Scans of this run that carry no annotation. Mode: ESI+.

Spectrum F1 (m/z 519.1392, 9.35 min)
190.9052 5
219.1276 8
223.0786 22
225.0457 21
239.0891 9
247.0168 8
265.0145 8
267.0024 5
269.9792 7
281.0504 36
282.0477 12
283.0275 30
284.0329 8
285.0237 8
299.0616 100
300.0501 11
326.9639 17
328.9615 21
339.0230 8
343.0131 8
344.9757 35
345.8150 3
346.9922 8
347.9820 9
359.0246 21
360.0350 7
361.0183 5
372.1585 3
407.2458 7
418.0282 7
427.0997 7
516.3775 8

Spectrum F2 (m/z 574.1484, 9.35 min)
194.1548 13
213.1073 16
225.0424 10
225.0816 11
226.0415 12
227.0378 24
238.0772 20
239.9851 9
265.0203 9
268.9916 9
281.0504 15
285.0126 9
287.0078 9
287.0418 10
288.0117 11
299.2508 11
300.0601 9
301.0551 9
302.0617 19
304.0269 9
328.0007 13
357.0672 11
358.0750 27
359.0759 9
374.0753 10
375.2915 18
411.3614 11
418.0589 10
420.0126 12
422.0143 9
433.0630 15
436.1885 12
457.7941 10
572.2360 8
572.5674 9
574.1490 100

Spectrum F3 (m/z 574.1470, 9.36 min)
211.0063 31
226.0393 18
229.0147 21
237.0752 21
237.1526 27
238.0867 63
240.0751 37
241.0689 26
266.9938 21
267.0392 33
268.9888 24
270.9697 23
275.2557 17
282.0484 15
286.0082 15
288.0056 17
300.0621 31
301.0521 57
302.0571 36
306.0179 18
309.0824 18
341.0166 20
345.9727 19
356.0610 17
359.0400 25
367.8792 27
392.7633 19
469.1169 23
474.2754 30
481.2820 21
482.4931 16
488.4114 21
511.1665 17
537.1538 19
571.4102 26
574.1477 100

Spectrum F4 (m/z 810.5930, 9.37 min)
184.0755 100
185.0770 16
199.1333 11
207.9960 44
236.0237 14
258.9675 12
298.8610 14
318.1991 11
339.2553 12
344.1372 11
351.2506 13
377.1342 11
413.1212 13
455.3423 14
461.2808 14
514.2098 11
528.3456 11
535.1299 16
550.5682 14
575.5005 25
591.4465 14
595.9041 11
604.5341 19
605.5424 19
606.5579 14
625.5104 15
626.5110 13
627.5281 29
627.6823 14
749.4055 12
749.5143 17
750.5085 20
757.6061 11
806.5440 21
806.7782 12
807.5671 13

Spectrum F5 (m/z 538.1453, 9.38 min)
207.0264 20
223.0633 27
225.0418 40
226.0382 12
227.0396 16
228.0211 10
239.0973 8
247.0119 10
281.0532 54
282.0666 10
282.2744 9
284.0298 10
285.0189 12
298.0843 9
299.0591 100
300.0689 13
300.1176 10
301.0544 13
342.9823 11
355.0560 9
371.1544 6
399.1790 7
400.9873 19
403.7443 12
415.0489 6
417.0336 10
418.9926 18
419.9903 8
423.2426 9
429.0873 6
429.3747 5
536.6344 11

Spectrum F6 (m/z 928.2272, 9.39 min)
285.0134 45
297.0930 31
299.0593 66
300.0624 26
341.0175 26
355.0689 80
356.0683 59
357.0440 18
357.0712 36
359.0284 51
361.0251 19
371.1026 49
400.9803 35
415.0364 100
416.0282 18
417.0358 25
418.9976 37
419.9943 39
430.1119 19
446.1190 24
460.9422 31
475.0010 41
476.0189 20
489.0614 100
489.1039 19
491.0531 35
493.0038 17
507.0898 23
550.0240 28
563.0744 37
575.5104 18
601.5173 23
760.4794 24
761.4955 24
924.0211 95
925.0319 34

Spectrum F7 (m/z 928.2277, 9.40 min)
184.0705 14
221.0902 27
223.0614 17
225.0470 17
239.0919 29
281.0502 15
285.0062 28
299.0638 100
300.0616 20
301.0503 14
341.0176 15
355.0725 57
357.0586 21
359.0328 30
360.0274 17
371.1003 24
415.0323 63
417.0315 15
418.9953 26
419.9940 17
429.0930 23
430.0802 19
452.0973 15
460.9418 14
475.0012 41
489.0497 52
490.0535 35
491.0531 22
505.1059 16
549.0225 18
564.0890 19
760.4916 34
788.5256 15
922.9973 20
924.0105 62
924.9969 24

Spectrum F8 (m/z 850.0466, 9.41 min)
223.0733 6
239.2403 6
258.0108 5
263.1263 7
270.0098 5
299.0560 5
302.0996 5
305.9750 6
306.9783 5
319.2661 9
337.2674 7
355.0717 5
356.0909 6
359.0308 8
400.9812 5
430.0966 5
441.2336 6
450.2827 5
515.8183 5
541.2342 5
575.5034 35
576.5131 18
589.5231 8
609.5373 5
644.4527 8
705.5426 7
785.4959 5
788.6106 5
792.5560 5
804.3936 4
807.9990 100
809.0033 16
810.0135 6
814.2722 4
846.5840 4
847.6335 5

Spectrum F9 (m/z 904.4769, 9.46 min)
184.1282 11
245.2310 13
283.9965 17
296.0040 10
302.8369 11
305.9786 100
306.9811 23
307.9827 10
313.2651 12
349.9203 12
379.1557 14
438.2177 10
454.3043 11
505.0957 13
527.1612 13
585.2421 12
590.2957 15
594.2435 12
600.4971 25
601.5132 15
602.5201 10
604.5435 21
621.4821 14
623.2480 13
623.5336 10
684.4172 13
735.4889 10
738.4926 13
758.4868 11
759.3597 11
814.3315 10
815.3383 13
827.4055 10
902.4894 13
902.6558 15
904.4742 50

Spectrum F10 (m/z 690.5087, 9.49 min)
201.0677 14
223.0673 26
226.0418 15
252.9438 12
263.2478 15
281.0547 16
281.2615 18
283.1669 13
285.0121 26
286.0131 14
299.0593 38
300.0592 39
313.2776 13
355.0601 12
358.7912 12
360.0231 17
362.0277 14
400.9838 12
415.0356 26
416.0419 20
416.3599 12
417.0355 18
431.0831 15
469.3860 12
476.0157 23
484.3632 13
497.4392 14
548.5588 12
549.0482 11
551.0036 12
573.4780 18
575.5029 100
576.5037 50
577.5139 47
589.5187 15
629.2993 12

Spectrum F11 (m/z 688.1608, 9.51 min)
212.1333 14
221.2287 16
223.0668 52
225.0396 24
241.0966 13
263.2347 22
281.0526 13
283.0527 14
285.0123 23
299.0624 45
326.9610 18
342.0139 13
344.9717 41
355.0712 52
356.0640 35
359.0263 50
360.0225 15
371.1023 17
400.9839 32
402.9737 17
415.0366 89
415.2350 13
416.0356 58
417.0332 26
418.9900 56
419.9876 17
420.9897 27
435.0651 14
458.4386 12
460.9464 26
489.0539 18
530.5280 27
531.5370 15
575.5020 100
576.5084 44
591.5533 13

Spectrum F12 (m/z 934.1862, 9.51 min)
208.0376 7
279.0650 7
285.0163 8
305.9786 14
325.0166 7
327.0261 6
355.0784 6
356.0670 6
357.0734 8
359.0303 6
361.0269 9
373.0993 10
379.1578 7
400.9798 7
402.9825 6
415.0391 14
421.0019 6
467.0089 7
475.1679 6
477.0201 7
478.0322 6
491.0524 9
493.0536 10
504.3420 6
563.0673 7
563.1528 6
563.5061 10
575.5046 16
622.4940 9
747.4789 7
766.5304 7
790.5432 7
877.4611 7
877.7286 6
932.6851 12
934.1876 100

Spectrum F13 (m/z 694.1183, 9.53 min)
176.9918 11
192.0747 11
205.1238 10
224.0588 14
227.0380 9
264.2361 12
293.2265 12
299.0814 13
300.0528 11
310.3167 10
313.2736 15
337.2798 9
340.3094 9
356.0661 9
380.8477 10
413.3423 9
415.2274 13
417.0598 12
439.2245 21
463.9484 9
481.7699 12
494.0541 10
505.8745 10
575.5044 64
576.5040 65
577.5128 27
597.4827 46
597.5222 22
598.4929 19
599.4925 22
635.0337 10
673.0182 12
679.5253 9
691.5494 9
692.0416 10
694.1138 100

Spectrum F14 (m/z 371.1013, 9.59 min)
204.1894 4
207.0329 5
223.0614 10
225.0468 12
226.0370 3
227.0260 5
266.9985 26
267.9960 9
268.9777 28
269.9739 4
278.9435 3
281.0521 14
283.0244 10
285.0102 100
286.0070 17
287.0109 9
299.0613 31
300.0649 7
301.0539 4
302.9323 3
303.0157 10
303.0576 7
304.0213 4
305.0082 4
305.0328 5
311.9699 6
324.9913 4
331.1234 3
332.9521 5
342.9931 7
344.9720 7
355.0627 5
358.9714 5
359.0272 6
360.9387 4
369.3412 3

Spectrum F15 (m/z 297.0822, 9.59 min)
207.0344 6
209.0009 2
213.1155 4
220.8613 4
221.0790 4
223.0233 4
225.0441 19
225.0892 5
226.0368 3
227.0241 11
228.9985 3
229.0229 4
241.0338 3
247.0119 5
248.7817 2
248.9872 35
249.9979 5
250.9840 7
251.8773 2
254.2797 5
254.9956 5
264.9513 5
265.0174 65
266.0209 13
267.0010 56
268.0003 19
276.9913 2
280.9500 5
281.0500 49
281.1282 3
282.0504 15
283.0311 100
284.0273 38
285.0296 12
286.0313 3

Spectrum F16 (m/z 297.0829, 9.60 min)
202.8549 9
207.0309 14
208.0756 10
208.1143 12
209.0066 10
214.0034 6
216.9238 5
225.0378 26
225.0997 6
226.1425 8
227.0271 4
228.0201 7
229.0155 9
247.0113 8
249.9810 9
265.0220 39
266.0215 17
266.9998 52
268.0016 23
281.0539 18
282.0456 14
283.0324 100
284.0319 17
285.0048 7
285.0401 9
294.1794 7
295.1559 7

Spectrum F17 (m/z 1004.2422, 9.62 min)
221.0774 17
225.0464 23
227.0419 14
239.0965 24
241.0937 21
281.0549 20
285.0115 17
299.0655 16
299.0839 24
301.0526 24
355.0710 100
356.0718 55
359.0293 29
371.1038 57
373.1081 20
400.9930 17
401.8311 16
401.9879 30
415.0353 48
417.0276 21
430.0842 41
462.2958 17
474.9978 29
489.0559 47
489.1760 15
490.0529 25
491.0461 20
550.0223 20
564.0728 17
577.5338 22
581.0978 26
623.0271 22
637.0985 23
646.4505 19
782.5942 14
844.4596 15

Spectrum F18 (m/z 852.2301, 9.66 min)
223.0641 56
224.0642 14
225.0463 22
267.0006 6
268.9738 4
281.0507 13
282.0539 4
285.0125 9
297.0864 10
299.0611 39
300.0712 7
301.0566 7
305.9833 4
341.0196 12
342.0213 6
355.0705 100
356.0691 33
357.0687 17
359.0309 25
360.0280 6
361.0232 8
371.1005 19
372.0998 4
373.0941 6
374.0793 7
415.0336 5
429.0876 35
430.0876 14
431.0816 6
431.1259 4
575.5030 8
576.5040 7
794.5602 4
807.9991 43
809.0212 7
810.0098 4

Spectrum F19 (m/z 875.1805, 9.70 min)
184.0712 14
239.0959 26
239.2380 11
273.1245 14
275.1143 18
281.0542 20
282.0484 12
283.9964 21
299.0691 36
337.2950 11
341.0164 25
355.0695 50
356.0609 11
356.1569 11
359.0273 45
374.1041 14
415.0357 13
416.0396 17
429.0962 14
430.0961 13
453.3292 11
460.9485 14
461.9592 22
475.0021 24
476.9968 16
502.3291 12
534.9783 11
535.9622 13
550.0239 14
575.5045 100
576.5010 26
594.9403 13
599.4977 35
602.5269 12
624.4884 12
626.3398 11

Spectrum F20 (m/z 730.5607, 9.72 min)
183.0025 12
184.0739 73
185.0770 11
224.0713 10
237.1828 14
245.7990 16
250.1219 9
253.2589 20
273.1672 9
276.2643 9
300.2229 13
306.2730 19
313.2768 10
333.1983 10
341.3020 11
355.0675 20
357.0617 10
401.9848 11
420.0064 15
478.9532 13
548.5121 12
575.5256 14
576.5056 22
586.4424 11
587.5273 10
589.5093 100
589.5639 42
590.5552 32
591.5281 42
592.5143 10
727.4646 12
727.9738 18
728.5234 10
728.6022 13
728.7070 12
728.9749 21

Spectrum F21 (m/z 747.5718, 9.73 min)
184.0744 12
239.2436 4
241.0726 6
247.2060 3
263.2424 3
265.2621 6
313.2742 3
319.2627 3
331.2025 3
339.2963 6
340.2850 3
341.3096 3
357.0758 3
367.2962 4
378.2911 3
401.0012 3
428.9979 4
490.0644 3
490.3667 3
521.3094 4
575.5085 5
603.5333 26
604.5416 21
605.5504 19
607.5644 3
627.5183 3
627.5504 3
633.4276 11
634.4334 6
635.4581 7
657.2596 4
714.4388 3
743.5178 6
744.5258 5
745.5583 41
747.5729 100

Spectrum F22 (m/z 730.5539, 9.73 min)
182.9899 9
184.0740 52
185.0698 8
188.0090 8
190.1777 11
196.0650 9
242.0714 8
254.2506 10
259.2493 9
260.1767 10
299.0688 13
307.2902 10
327.2880 17
337.2788 8
338.2988 12
342.0140 10
351.8086 15
377.3186 8
392.2974 8
395.3330 8
488.3204 9
566.1763 7
575.4922 24
576.5162 16
577.5324 9
589.5233 100
590.5217 54
590.5685 21
591.4600 7
591.5353 26
605.4807 9
693.5583 8
727.4763 13
727.5685 9
727.9803 13
728.7048 9

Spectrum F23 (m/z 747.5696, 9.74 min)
180.0733 3
184.0739 9
217.1924 3
223.0587 3
226.0982 3
239.0930 3
260.0781 3
263.2311 3
267.2683 4
299.0654 3
305.2309 4
351.2099 3
353.2373 3
355.0626 4
407.2599 3
429.0918 3
519.3577 3
575.5055 3
576.4982 3
582.0001 3
589.5276 3
603.5371 20
604.5341 26
605.5536 9
606.5512 8
633.4330 4
635.4354 4
636.4429 4
638.4674 3
671.3826 3
703.3369 4
743.5218 3
744.3820 3
745.5009 5
745.5594 24
747.5742 100

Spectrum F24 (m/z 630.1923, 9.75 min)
189.1053 12
223.0615 43
225.0523 18
259.1597 12
265.0082 14
267.9973 19
268.9800 9
268.9995 16
270.9799 9
282.0620 10
283.0246 19
285.0121 51
286.0090 14
299.0677 39
300.0627 18
303.0161 10
341.0172 7
343.0110 11
355.0683 100
355.1180 5
356.0712 29
356.1048 13
357.0715 17
358.1454 8
359.0231 53
360.0325 16
361.0492 14
373.0821 5
395.1984 11
418.8350 11
442.2907 13
450.2317 14
612.5211 7
627.4498 8
628.4213 7

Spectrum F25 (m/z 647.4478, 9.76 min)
173.1278 9
180.0930 11
224.9805 8
265.1711 7
279.0562 7
311.1731 8
320.2700 10
325.2122 7
366.8439 6
391.2029 22
392.2001 7
395.2050 13
418.0663 8
439.3478 8
453.3752 6
455.3673 6
469.3885 8
475.3353 17
480.9128 6
480.9798 6
487.3209 3
489.3505 17
490.3608 22
491.3490 6
497.4921 8
582.9433 9
585.4708 10
644.5351 7
645.4341 7
647.4480 100

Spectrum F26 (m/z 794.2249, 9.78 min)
184.0741 65
221.0379 12
221.0663 12
222.0179 13
225.0417 11
237.0774 28
239.0759 16
241.0385 11
241.1472 16
242.0727 16
263.2069 11
277.2072 11
285.0078 32
285.0299 18
286.9994 18
299.0605 87
303.0201 15
305.1662 12
341.0138 23
355.0713 100
356.0678 53
357.0664 20
358.0697 26
359.0307 29
361.0212 16
419.9976 14
429.0941 26
430.0835 33
431.0851 16
503.1252 11
514.3662 16
523.0985 11
589.5181 14
632.5457 15
658.4179 14
791.6321 12

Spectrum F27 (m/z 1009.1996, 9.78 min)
203.0619 8
262.2569 7
318.8978 6
355.0836 8
357.0722 11
359.0334 7
373.1193 8
375.0833 7
378.3217 6
387.9425 9
402.2687 8
405.9133 8
410.2045 7
416.0406 6
418.0331 12
419.0208 6
420.9931 6
425.0896 6
429.0829 9
459.2555 7
461.0027 6
462.9460 8
463.9424 6
492.0517 7
499.0115 8
507.0818 7
507.3335 7
550.3216 7
601.5270 7
615.4736 6
673.9666 7
838.3215 6
895.7870 6
946.7878 6
1007.2024 95
1009.2001 100

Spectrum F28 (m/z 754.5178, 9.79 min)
184.0707 100
184.1068 15
185.0757 13
197.1186 17
203.1236 24
203.1765 12
212.1347 14
237.0700 14
238.0809 13
255.1956 19
284.8260 16
291.1458 25
296.2521 16
323.1816 14
341.1948 19
344.9608 17
359.2085 18
415.2183 16
538.4608 16
571.5477 16
575.5004 19
589.5264 13
613.5456 21
614.5819 21
615.5533 13
617.5225 15
617.6393 12
629.4648 19
631.4223 17
632.3942 13
705.4532 13
709.5030 16
719.4075 14
735.4904 14
735.5897 12
752.5202 47

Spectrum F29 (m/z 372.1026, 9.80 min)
177.0848 8
212.1986 11
214.0477 7
218.1583 7
225.0388 5
240.9431 8
256.9580 5
259.1634 9
260.0229 3
267.0041 32
268.0055 15
268.9764 23
269.9825 12
270.9665 4
271.3186 5
281.0529 18
282.0558 7
283.0318 18
283.0980 9
284.0568 12
285.0106 100
286.0122 45
286.9999 13
299.0657 36
300.0678 15
303.0234 19
305.0251 6
339.0395 8
355.0719 12
355.7307 6
370.1842 5

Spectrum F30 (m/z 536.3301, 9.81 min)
183.1717 8
196.1705 6
219.1424 5
229.0425 6
239.1574 5
253.0443 49
254.0440 9
265.0242 5
270.2357 5
282.2787 24
283.2839 23
285.0023 9
286.0092 5
286.3576 5
287.0079 13
299.0555 9
299.3049 10
300.0515 7
309.1074 100
310.1104 12
327.1134 16
334.1534 8
355.0868 7
356.0642 9
358.0728 5
363.1651 5
365.0839 5
365.1685 84
366.1733 20
367.1772 5
383.1927 10
392.2310 6
403.2384 6
435.2328 5
497.3167 7
534.5643 5

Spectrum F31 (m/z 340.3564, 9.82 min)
184.1681 7
214.9614 5
256.2668 30
257.2641 12
302.1791 9
307.0059 7
312.1977 11
336.3186 10
338.3490 15
340.3612 100

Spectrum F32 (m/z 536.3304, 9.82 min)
202.0445 5
205.1033 6
223.0647 7
225.0419 15
234.0131 11
239.1053 13
240.1004 11
253.0433 67
254.0518 8
270.9735 7
281.2944 11
282.0565 9
282.2758 46
283.2809 13
285.0069 10
286.0143 9
293.0835 12
293.1215 5
296.1010 7
309.1055 99
310.1071 29
311.1936 6
317.1305 5
326.9612 7
327.1129 25
328.1245 17
353.9722 8
356.1405 6
363.1707 11
365.1658 100
366.1813 8
376.1162 9
383.1819 17
384.1794 5
478.4924 6
533.4911 12

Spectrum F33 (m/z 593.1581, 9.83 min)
221.0862 22
222.0875 7
223.0625 5
225.0437 16
226.8189 4
227.0359 7
231.0612 5
239.0963 43
241.0927 4
266.0267 4
267.0016 32
267.9980 12
268.9750 12
281.0500 16
283.0298 8
285.0090 96
286.0096 28
287.0056 7
299.0625 57
300.0602 20
301.0594 5
302.0537 7
303.0182 32
304.0181 6
326.9627 5
344.9748 21
355.0690 100
356.0674 15
357.0727 19
359.0421 5
373.0833 4
400.9864 18
401.9854 7
415.0361 8
418.9962 35
420.0051 6

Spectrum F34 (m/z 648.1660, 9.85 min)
224.0640 10
225.0474 9
225.0624 13
227.0426 7
237.0791 40
238.0816 39
239.0757 51
240.0783 11
268.9963 8
269.9762 10
269.9988 12
282.0551 13
283.0511 9
284.0472 8
285.0205 12
287.0063 37
288.0066 12
289.0000 9
299.0610 19
300.0637 34
301.0596 25
302.0569 19
303.0663 10
355.0744 24
356.0743 43
357.0696 74
358.0689 53
359.0263 11
359.0663 27
360.0316 9
360.0706 12
361.0253 22
362.0244 10
374.0852 10
375.0741 9
648.1658 100

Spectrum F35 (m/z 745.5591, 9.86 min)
176.1529 6
184.0802 6
195.0632 11
207.2097 6
213.0954 12
239.0481 6
241.0689 15
242.0699 9
260.0849 8
267.2667 7
278.1396 6
301.1378 5
303.2774 5
309.2831 5
360.0345 5
428.3128 5
510.2603 7
521.9612 7
528.1615 5
534.9626 6
575.4548 7
579.4791 8
601.5259 12
602.5342 9
603.3638 5
603.5338 35
604.5372 15
605.5477 26
633.4353 38
634.4381 10
635.4435 9
636.4506 9
670.9288 5
740.2079 5
743.5095 10
745.5582 100

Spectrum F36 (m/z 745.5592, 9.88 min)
184.0759 3
189.1591 4
223.0636 4
239.0525 5
241.0718 7
243.0748 3
244.0525 4
247.2372 3
263.1447 3
263.2380 7
267.0009 4
267.2806 4
273.1098 3
294.0638 3
395.9629 3
417.2724 4
419.0378 4
427.1568 4
474.9846 3
521.3043 4
534.9939 3
575.5064 4
577.4645 4
600.4994 3
601.5071 8
601.5552 3
603.5344 16
604.5319 6
605.5467 9
606.5451 5
633.4374 15
634.4462 4
635.4451 4
741.4879 5
743.5161 19
745.5574 100

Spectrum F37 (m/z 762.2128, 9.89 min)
184.0754 61
223.0632 25
239.1023 7
281.0544 9
285.0113 32
299.0613 17
300.0656 9
301.0781 8
344.9756 14
355.0697 100
356.0734 16
357.0667 9
359.0285 35
360.0295 8
361.0281 8
372.0996 7
373.0793 12
400.9945 10
402.9943 7
415.0386 9
418.9901 13
420.0014 9
429.1031 13
430.0889 6
447.1152 7
476.0006 8
477.0023 11
489.0560 14
490.0624 8
536.9708 7
565.3882 7
575.5057 48
576.5034 29
617.6135 11
619.5942 6
625.5073 6

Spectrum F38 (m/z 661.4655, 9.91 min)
243.0794 9
295.2394 11
309.2809 6
341.3002 6
385.1194 8
395.0105 12
405.2230 5
406.3518 9
425.7311 4
467.3508 10
468.3582 5
480.3830 7
489.3654 8
490.3560 11
491.3497 8
525.3841 5
561.4387 6
574.4470 8
606.5624 8
607.0413 11
608.4022 7
659.5295 6
661.4564 100

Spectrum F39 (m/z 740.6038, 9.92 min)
221.0474 15
221.0765 8
222.0432 9
223.0558 7
233.1872 6
239.0553 100
240.0650 7
241.0759 14
257.0601 7
263.2386 11
274.1784 8
314.2793 7
319.2791 7
344.9756 8
345.9652 7
349.1935 11
355.0647 7
407.3816 7
451.2729 8
462.1220 7
478.3652 7
478.9636 7
521.3084 9
575.5012 8
597.4871 16
598.4891 12
599.5011 13
600.5039 19
601.5071 10
603.5465 7
612.9316 7
695.4579 10
719.5153 7
720.6383 7
737.6662 9
738.7173 9

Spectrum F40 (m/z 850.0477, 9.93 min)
208.0255 4
242.2040 4
247.2352 7
251.2312 5
295.2266 5
341.0184 5
355.0707 9
359.0006 5
360.0535 7
420.2745 4
431.1455 4
435.3186 4
489.0839 5
490.1897 5
493.1791 6
563.9662 5
575.5078 19
575.5471 4
576.5091 5
582.0958 5
591.5375 7
662.4886 6
668.9422 4
676.0126 4
696.4533 5
705.5031 13
706.5043 11
722.6306 14
723.6233 10
750.0069 5
756.5641 4
773.4239 4
789.4105 4
808.0018 100
809.0040 23
809.9968 4

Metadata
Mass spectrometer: maXis
Study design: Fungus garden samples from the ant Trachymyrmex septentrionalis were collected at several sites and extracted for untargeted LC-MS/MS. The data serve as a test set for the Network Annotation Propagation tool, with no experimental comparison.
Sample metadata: method: C18 reversed phase, ESI, maXis Q-TOF; run type: blank
Title: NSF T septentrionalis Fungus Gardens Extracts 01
